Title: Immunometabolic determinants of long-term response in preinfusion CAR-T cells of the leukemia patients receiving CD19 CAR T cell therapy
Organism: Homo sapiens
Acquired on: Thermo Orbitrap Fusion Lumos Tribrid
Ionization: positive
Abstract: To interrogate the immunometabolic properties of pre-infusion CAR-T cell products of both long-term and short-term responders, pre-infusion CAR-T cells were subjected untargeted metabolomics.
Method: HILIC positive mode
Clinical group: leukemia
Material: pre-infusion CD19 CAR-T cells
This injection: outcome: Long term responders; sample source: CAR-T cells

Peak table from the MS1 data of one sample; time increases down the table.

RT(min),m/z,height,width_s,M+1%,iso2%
0.90,302.197,1.5e5,4,-,-
0.90,265.143,1.5e5,5,-,-
0.90,223.169,1.4e5,7,-,-
0.90,249.149,1.3e5,4,-,-
0.90,301.165,1.3e5,3,-,-
0.90,163.112,1.3e5,9,-,-
0.90,131.085,1.3e5,9,-,-
0.90,171.101,1.1e5,14,-,-
0.91,310.311,5.6e5,3,-,-
0.91,259.169,4.3e5,4,-,-
0.91,410.374,3.1e5,2,-,-
0.91,225.148,2.8e5,4,-,-
0.91,212.201,2.2e5,7,-,-
0.91,536.504,2.0e5,5,-,-
0.91,125.096,1.9e5,11,-,-
0.91,282.279,1.8e5,3,-,-
0.91,175.148,1.7e5,6,-,-
0.91,223.133,1.6e5,10,-,-
0.91,173.128,1.2e5,49,-,-
0.91,229.144,1.2e5,8,-,-
0.91,251.201,1.1e5,3,-,-
0.91,374.218,1.1e5,3,-,-
0.91,380.352,1.0e5,2,-,-
0.92,369.352,5.4e5,4,-,-
0.92,528.275,4.9e5,5,-,-
0.92,518.493,3.5e5,5,-,-
0.92,394.353,3.4e5,4,-,-
0.92,408.369,2.3e5,3,-,-
0.92,377.326,2.1e5,3,-,-
0.92,290.106,1.4e5,2,-,-
0.93,341.305,9.9e5,3,-,-
0.93,359.315,5.8e5,4,-,-
0.93,91.054,5.4e5,5,-,-
0.93,452.395,3.1e5,3,-,-
0.93,400.306,2.7e5,6,-,-
0.94,257.057,6.1e5,5,-,-
0.94,274.084,4.1e5,4,-,-
0.95,331.284,9.9e5,5,-,-
0.95,242.212,8.6e5,4,-,-
0.95,324.290,5.9e5,3,31,-
0.95,438.379,5.3e5,3,-,-
0.95,348.311,5.2e5,3,-,-
0.95,214.180,4.8e5,6,-,-
0.95,628.184,4.7e5,3,-,-
0.95,383.316,4.7e5,3,-,-
0.95,417.336,4.5e5,5,-,-
0.95,481.249,3.9e5,4,-,-
0.95,283.167,3.4e5,4,-,-
0.95,424.363,3.4e5,3,-,-
0.95,376.342,3.3e5,4,-,-
0.95,328.321,2.8e5,2,-,-
0.95,211.169,2.2e5,9,-,-
0.95,492.477,1.9e5,3,-,-
0.95,538.520,1.4e5,5,-,-
0.95,414.337,1.4e5,3,-,-
0.95,210.185,1.2e5,4,-,-
0.95,191.180,1.1e5,3,-,-
0.96,395.277,1.1e6,3,-,-
0.96,319.300,1.0e6,3,26,-
0.96,500.244,9.1e5,4,35,-
0.96,281.247,7.4e5,3,-,-
0.96,253.253,6.7e5,3,-,-
0.96,326.305,6.6e5,3,-,-
0.96,95.085,6.2e5,10,-,-
0.96,247.094,4.8e5,9,-,-
0.96,348.290,4.2e5,3,-,-
0.96,334.310,3.6e5,5,-,-
0.96,296.258,3.5e5,3,-,-
0.96,420.332,3.3e5,3,-,-
0.96,522.327,2.7e5,3,-,-
0.96,376.305,2.6e5,3,-,-
0.96,166.086,2.6e5,7,-,-
0.96,298.274,2.4e5,4,-,-
0.96,496.421,2.3e5,2,-,-
0.96,133.101,2.1e5,11,-,-
0.96,415.321,2.0e5,7,-,-
0.96,468.332,1.8e5,2,-,-
0.96,410.348,1.8e5,2,-,-
0.96,161.132,1.8e5,7,-,-
0.96,227.212,1.8e5,11,-,-
0.96,397.309,1.7e5,6,-,-
0.96,348.202,1.7e5,6,-,-
0.96,225.112,1.6e5,10,-,-
0.96,364.233,1.3e5,6,-,-
0.96,412.342,1.1e5,13,-,-
0.97,353.269,6.3e5,3,-,-
0.97,308.295,5.9e5,3,-,-
0.97,482.405,4.6e5,3,-,-
0.97,468.389,4.4e5,3,-,-
0.97,399.326,3.8e5,6,-,-
0.97,263.237,3.8e5,3,-,-
0.97,383.331,3.5e5,10,31,-
0.97,366.300,3.2e5,4,-,-
0.97,81.070,3.2e5,11,-,-
0.97,396.331,3.0e5,3,-,-
0.97,300.290,2.9e5,4,-,-
0.97,225.196,2.8e5,4,-,-
0.97,398.342,2.7e5,4,-,-
0.97,408.224,2.2e5,6,-,-
0.97,320.207,2.1e5,2,-,-
0.97,181.086,2.1e5,8,-,-
0.97,382.317,2.0e5,3,-,-
0.97,197.117,1.9e5,11,-,-
0.97,258.206,1.8e5,5,-,-
0.97,217.120,1.7e5,5,-,-
0.97,269.175,1.7e5,7,-,-
0.97,147.117,1.7e5,6,-,-
0.97,251.128,1.5e5,9,-,-
0.97,257.127,1.4e5,3,-,-
0.97,285.170,1.4e5,9,-,-
0.97,120.081,1.2e5,3,-,-
0.97,184.001,1.2e5,5,-,-
0.97,370.332,7.1e5,4,19,-
0.97,362.290,6.0e5,4,-,-
0.97,133.065,5.7e5,4,-,-
0.97,368.316,5.2e5,7,-,-
0.97,117.070,4.5e5,4,-,-
0.97,345.264,4.5e5,4,-,-
0.97,194.997,4.1e5,8,-,-
0.97,274.165,3.9e5,5,-,-
0.97,103.802,3.7e5,4,-,-
0.97,152.047,3.4e5,7,-,-
0.97,318.191,3.3e5,10,-,-
0.97,115.054,3.2e5,4,-,-
0.97,103.804,2.8e5,3,-,-
0.97,341.269,2.6e5,2,-,-
0.97,299.149,2.5e5,5,-,-
0.97,180.102,2.5e5,5,-,-
0.97,94.065,2.5e5,8,-,-
0.97,311.186,2.3e5,4,-,-
0.97,367.246,2.1e5,2,-,-
0.97,256.227,2.1e5,4,-,-
0.97,151.112,2.0e5,8,-,-
0.97,195.102,1.9e5,10,-,-
0.97,239.128,1.9e5,7,-,-
0.97,200.164,1.8e5,8,-,-
0.97,202.123,1.6e5,4,-,-
0.98,460.269,9.9e5,3,25,-
0.98,369.264,7.5e5,3,-,-
0.98,165.991,6.5e5,10,-,-
0.98,350.305,4.9e5,5,-,-
0.98,453.167,4.4e5,3,-,-
0.98,514.279,4.3e5,3,-,-
0.98,526.431,3.0e5,4,-,-
0.98,132.081,2.9e5,4,-,-
0.98,263.128,2.9e5,5,-,-
0.98,104.062,2.8e5,4,-,-
0.98,440.358,2.5e5,3,-,-
0.98,279.123,2.4e5,4,-,-
0.98,164.107,1.9e5,4,-,-
0.98,254.211,1.4e5,9,-,-
0.98,205.122,1.3e5,9,-,-
0.98,253.180,1.2e5,10,-,-
0.99,122.071,7.6e5,3,-,-
0.99,357.300,6.4e5,3,24,-
0.99,161.082,4.2e5,3,-,-
0.99,136.087,4.0e5,3,-,-
0.99,138.102,3.7e5,2,-,-
0.99,138.066,3.6e5,2,-,-
0.99,106.065,2.9e5,5,-,-
0.99,512.415,2.3e5,2,-,-
0.99,253.143,1.8e5,11,-,-
1.00,110.071,1.1e6,2,-,-
1.00,163.098,1.1e6,3,-,-
1.00,103.075,9.3e5,3,-,-
1.00,121.065,8.2e5,2,-,-
1.00,267.123,7.7e5,4,-,-
1.00,97.065,6.8e5,10,-,-
1.00,202.108,6.5e5,4,-,-
1.00,126.103,4.7e5,2,-,-
1.00,145.097,4.4e5,5,-,-
1.00,151.098,4.4e5,5,-,-
1.00,103.054,4.2e5,4,-,-
1.00,115.050,4.2e5,4,-,-
1.00,101.035,3.1e5,3,-,-
1.00,245.136,3.0e5,2,-,-
1.00,179.107,2.8e5,10,-,-
1.00,241.108,2.4e5,3,-,-
1.00,193.122,2.4e5,9,-,-
1.00,193.159,2.4e5,8,-,-
1.00,211.133,2.1e5,9,-,-
1.00,277.216,2.0e5,3,-,-
1.00,177.127,1.8e5,10,-,-
1.00,172.133,1.7e5,5,-,-
1.00,340.284,1.7e5,10,-,-
1.00,380.334,1.6e5,6,-,-
1.00,378.316,1.4e5,8,-,-
1.01,171.149,8.9e5,3,-,-
1.01,267.180,6.7e5,2,-,-
1.01,297.133,5.6e5,5,-,-
1.01,109.101,4.2e5,10,-,-
1.01,295.227,4.1e5,5,-,-
1.01,169.086,3.8e5,11,-,-
1.01,137.096,3.8e5,11,-,-
1.01,109.065,3.4e5,11,-,-
1.01,183.102,3.2e5,12,-,-
1.01,165.091,2.8e5,11,-,-
1.01,392.228,2.8e5,5,-,-
1.01,127.075,2.5e5,10,-,-
1.01,147.102,2.4e5,3,-,-
1.01,125.060,2.3e5,4,-,-
1.01,227.128,2.3e5,13,-,-
1.01,161.096,2.0e5,7,-,-
1.01,135.117,1.9e5,10,-,-
1.01,181.122,1.9e5,11,-,-
1.01,93.070,1.8e5,9,-,-
1.01,221.117,1.6e5,12,-,-
1.01,128.071,1.3e5,11,-,-
1.01,179.118,1.3e5,4,-,-
1.02,415.342,8.1e5,2,-,-
1.02,363.290,7.7e5,4,-,-
1.02,422.348,5.9e5,2,-,-
1.02,337.274,5.2e5,2,-,-
1.02,371.279,4.3e5,5,-,-
1.02,212.164,3.7e5,7,-,-
1.02,290.160,2.8e5,7,-,-
1.03,84.285,1.1e6,2,-,-
1.03,84.511,1.1e6,2,-,-
1.03,798.599,9.9e5,2,38,-
1.03,716.559,9.5e5,3,48,-
1.03,87.400,9.4e5,2,-,-
1.03,720.552,9.0e5,2,43,-
1.03,87.176,8.4e5,2,-,-
1.03,84.620,8.3e5,2,-,-
1.03,81.394,8.3e5,2,-,-
1.03,199.999,8.2e5,4,-,-
1.03,664.528,8.2e5,2,25,-
1.03,86.952,8.1e5,2,-,-
1.03,790.572,7.9e5,2,52,-
1.03,745.594,7.8e5,2,-,-
1.03,742.537,6.8e5,3,41,-
1.03,792.551,6.7e5,3,-,-
1.03,89.842,6.5e5,2,-,-
1.03,797.624,6.2e5,2,-,-
1.03,692.559,5.8e5,3,49,-
1.03,87.401,5.7e5,2,-,-
1.03,690.543,5.6e5,3,-,-
1.03,778.537,5.5e5,2,-,-
1.03,603.535,5.4e5,2,-,-
1.03,790.537,5.4e5,2,-,-
1.03,728.523,5.4e5,2,-,-
1.03,771.608,5.0e5,3,-,-
1.03,75.044,5.0e5,2,-,-
1.03,84.287,4.9e5,2,-,-
1.03,87.177,4.7e5,2,-,-
1.03,86.953,4.7e5,2,-,-
1.03,81.396,4.6e5,2,-,-
1.03,740.559,4.5e5,2,-,-
1.03,98.984,4.3e5,5,-,-
1.03,84.622,4.3e5,2,-,-
1.03,87.511,4.3e5,2,-,-
1.03,200.997,4.2e5,9,-,-
1.03,716.522,4.0e5,3,-,-
1.03,158.972,3.8e5,3,-,-
1.03,84.397,3.7e5,2,-,-
1.03,765.525,3.6e5,2,-,-
1.03,89.844,3.6e5,2,-,-
1.03,743.577,3.5e5,2,-,-
1.03,214.987,3.4e5,2,-,-
1.03,575.504,3.3e5,2,-,-
1.03,712.528,3.3e5,2,-,-
1.03,87.287,3.2e5,2,-,-
1.03,90.178,3.1e5,2,-,-
1.03,714.543,3.1e5,3,-,-
1.03,81.506,3.0e5,2,-,-
1.03,87.063,2.7e5,3,-,-
1.03,190.145,2.3e5,2,-,-
1.03,583.508,1.9e5,2,-,-
1.03,773.624,1.8e5,2,-,-
1.04,794.567,1.0e6,2,53,-
1.04,622.480,6.9e5,4,-,-
1.04,740.522,6.4e5,3,-,-
1.04,676.454,6.2e5,4,-,-
1.04,154.977,5.4e5,2,-,-
1.04,196.004,5.2e5,5,-,-
1.04,690.471,5.1e5,2,-,-
1.04,776.579,4.3e5,3,-,-
1.04,692.522,3.0e5,3,-,-
1.04,332.331,2.6e5,2,-,-
1.04,125.000,2.1e5,3,-,-
1.04,87.513,1.9e5,3,-,-
1.06,678.470,6.6e5,5,47,-
1.06,664.454,3.8e5,5,-,-
1.06,662.440,1.7e5,3,-,-
1.07,636.423,8.8e5,3,45,-
1.07,184.206,4.5e5,3,-,-
1.07,634.407,2.5e5,3,-,-
1.08,622.408,6.0e5,8,-,-
1.08,78.175,4.3e5,8,-,-
1.08,201.123,3.5e5,3,-,-
1.08,140.082,2.4e5,3,-,-
1.09,594.377,7.0e5,9,-,-
1.09,677.554,5.4e5,6,-,-
1.09,182.165,4.7e5,7,-,-
1.09,330.337,3.7e5,6,-,-
1.09,101.107,3.7e5,8,-,-
1.09,392.246,3.5e5,6,-,-
1.09,131.162,3.2e5,4,-,-
1.09,146.154,3.1e5,5,-,-
1.09,173.128,3.0e5,2,-,-
1.09,187.108,2.6e5,4,-,-
1.10,147.113,1.1e6,8,-,-
1.10,200.201,7.8e5,6,-,-
1.10,488.300,3.8e5,7,-,-
1.10,165.138,3.1e5,5,-,-
1.10,230.248,2.7e5,10,-,-
1.11,209.138,5.3e5,6,-,-
1.11,143.118,4.0e5,12,-,-
1.11,189.123,4.0e5,8,-,-
1.11,608.392,3.9e5,8,-,-
1.11,146.118,2.5e5,8,-,-
1.12,131.118,8.6e5,9,-,-
1.12,689.559,7.8e5,8,-,-
1.12,580.361,6.4e5,7,-,-
1.12,78.176,4.1e5,6,-,-
1.12,202.144,3.1e5,8,-,-
1.12,151.096,2.8e5,3,-,-
1.13,428.373,4.8e5,6,-,-
1.13,131.081,2.7e5,9,-,-
1.13,154.044,1.7e5,17,-,-
1.14,209.013,5.8e5,14,-,-
1.14,508.376,5.1e5,5,-,-
1.14,111.055,5.0e5,7,-,-
1.14,302.305,4.8e5,9,-,-
1.14,729.590,3.3e5,9,-,-
1.14,300.202,3.2e5,10,-,-
1.14,666.435,3.2e5,4,-,-
1.14,178.986,3.0e5,9,-,-
1.15,318.300,8.0e5,5,-,-
1.15,194.997,7.3e5,10,-,-
1.15,239.149,6.7e5,6,-,-
1.15,218.211,5.5e5,7,-,-
1.15,177.139,5.1e5,10,-,-
1.15,494.361,5.0e5,5,-,-
1.15,344.228,4.1e5,11,-,-
1.15,96.044,3.9e5,23,-,-
1.15,246.243,3.4e5,7,-,-
1.15,226.108,3.0e5,10,-,-
1.15,95.018,2.9e5,11,-,-
1.15,201.123,2.4e5,6,-,-
1.15,202.118,2.2e5,7,-,-
1.16,443.233,1.1e6,11,-,-
1.16,364.142,7.4e5,13,-,-
1.16,86.096,3.0e5,13,-,-
1.16,182.081,2.8e5,9,-,-
1.17,228.020,6.2e5,11,-,-
1.17,167.986,4.2e5,3,-,-
1.17,268.104,4.0e5,19,-,-
1.17,663.454,3.9e5,5,-,-
1.17,530.288,3.2e5,7,-,-
1.17,283.175,2.4e5,7,-,-
1.17,126.111,2.3e5,7,-,-
1.17,114.066,2.2e5,9,-,-
1.18,88.076,1.1e6,13,-,-
1.18,522.356,8.1e5,5,-,-
1.18,346.132,7.7e5,12,-,-
1.18,139.988,7.2e5,19,-,-
1.18,247.094,5.8e5,32,-,-
1.18,152.047,5.6e5,13,-,-
1.18,87.092,4.9e5,14,-,-
1.18,480.345,4.2e5,4,-,-
1.18,496.340,3.5e5,4,-,-
1.18,91.054,3.3e5,32,-,-
1.18,201.070,3.1e5,5,-,-
1.18,118.065,3.1e5,105,-,-
1.18,87.044,3.1e5,5,-,-
1.18,132.102,2.6e5,8,-,-
1.19,118.086,1.1e6,10,-,-
1.19,129.102,1.1e6,19,-,-
1.19,124.052,9.3e5,15,-,-
1.19,156.113,7.7e5,20,-,-
1.19,282.279,5.2e5,7,-,-
1.19,300.290,4.6e5,8,-,-
1.19,537.166,4.3e5,6,-,-
1.19,466.329,4.1e5,4,-,-
1.19,141.983,3.7e5,5,-,-
1.19,224.176,3.1e5,7,-,-
1.19,277.191,3.0e5,7,-,-
1.19,256.263,2.5e5,6,-,-
1.19,244.264,2.3e5,6,-,-
1.19,195.138,2.2e5,4,-,-
1.19,253.118,1.9e5,5,-,-
1.20,181.026,5.1e5,11,-,-
1.20,219.113,3.3e5,7,-,-
1.20,128.071,2.6e5,7,-,-
1.20,135.080,2.4e5,5,-,-
1.20,121.101,2.3e5,19,-,-
1.21,116.071,3.5e5,20,-,-
1.21,117.066,2.8e5,5,-,-
1.21,290.105,2.4e5,8,-,-
1.21,90.055,2.4e5,3,-,-
1.21,137.071,1.8e5,12,-,-
1.21,396.347,1.7e5,30,-,-
1.22,140.082,9.0e5,2,-,-
1.22,95.060,8.3e5,6,-,-
1.22,111.092,5.5e5,7,-,-
1.22,86.060,5.3e5,22,-,-
1.22,86.084,4.1e5,4,-,-
1.22,109.076,3.9e5,11,-,-
1.22,145.097,3.9e5,5,-,-
